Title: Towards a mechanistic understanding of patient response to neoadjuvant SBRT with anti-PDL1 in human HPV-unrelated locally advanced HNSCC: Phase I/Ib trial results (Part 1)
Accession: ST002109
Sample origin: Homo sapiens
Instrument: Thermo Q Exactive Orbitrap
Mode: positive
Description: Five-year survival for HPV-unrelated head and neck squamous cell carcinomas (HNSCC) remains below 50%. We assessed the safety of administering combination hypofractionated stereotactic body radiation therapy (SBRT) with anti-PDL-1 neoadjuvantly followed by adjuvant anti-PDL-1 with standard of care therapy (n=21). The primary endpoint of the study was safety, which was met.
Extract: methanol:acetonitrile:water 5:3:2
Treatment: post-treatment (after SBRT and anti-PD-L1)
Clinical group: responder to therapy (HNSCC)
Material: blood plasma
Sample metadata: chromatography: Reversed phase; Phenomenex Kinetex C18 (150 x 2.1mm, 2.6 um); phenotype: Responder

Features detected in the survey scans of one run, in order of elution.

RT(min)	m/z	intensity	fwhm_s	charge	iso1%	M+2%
0.97	272.007	1.1e5	9	-	-	-
0.97	357.066	3.6e4	24	-	-	-
0.97	611.187	3.4e4	3	-	-	-
0.97	101.035	3.0e4	2	-	-	-
0.97	140.034	3.0e4	3	-	-	-
0.97	89.072	2.9e4	6	-	-	-
0.97	109.029	2.7e4	7	-	-	-
0.98	745.871	2.8e5	6	1	18	-
0.98	434.169	1.8e5	9	-	-	-
0.98	288.039	3.8e4	4	-	-	-
0.98	391.967	3.5e4	4	-	-	-
0.98	318.013	3.4e4	5	-	-	-
0.98	185.081	3.2e4	1	-	-	-
0.99	99.056	1.6e5	68	-	-	-
0.99	508.188	1.5e5	9	1	39	-
0.99	582.207	1.3e5	31	-	-	-
0.99	264.180	6.2e4	20	-	-	-
0.99	315.080	5.5e4	12	-	-	-
0.99	185.057	5.3e4	8	-	-	-
0.99	307.024	5.1e4	6	-	-	-
0.99	322.949	4.6e4	11	-	-	-
0.99	130.159	4.0e4	37	-	-	-
0.99	436.166	3.9e4	3	-	-	-
0.99	241.179	3.4e4	30	-	-	-
0.99	247.096	3.3e4	8	-	-	-
0.99	316.093	3.2e4	6	-	-	-
1.00	262.038	6.4e4	7	-	-	-
1.00	282.930	3.2e4	3	-	-	-
1.00	537.167	2.9e4	4	-	-	-
1.01	218.139	1.9e5	6	-	-	-
1.01	69.046	1.4e5	57	-	-	-
1.01	269.088	1.0e5	4	-	-	-
1.01	335.977	9.7e4	14	-	-	-
1.01	324.217	7.5e4	10	-	-	-
1.01	583.207	7.2e4	7	-	-	-
1.01	435.170	6.5e4	22	-	-	-
1.01	226.084	4.6e4	6	-	-	-
1.01	102.536	4.4e4	5	-	-	-
1.01	75.101	4.4e4	44	-	-	-
1.01	168.013	4.1e4	13	-	-	-
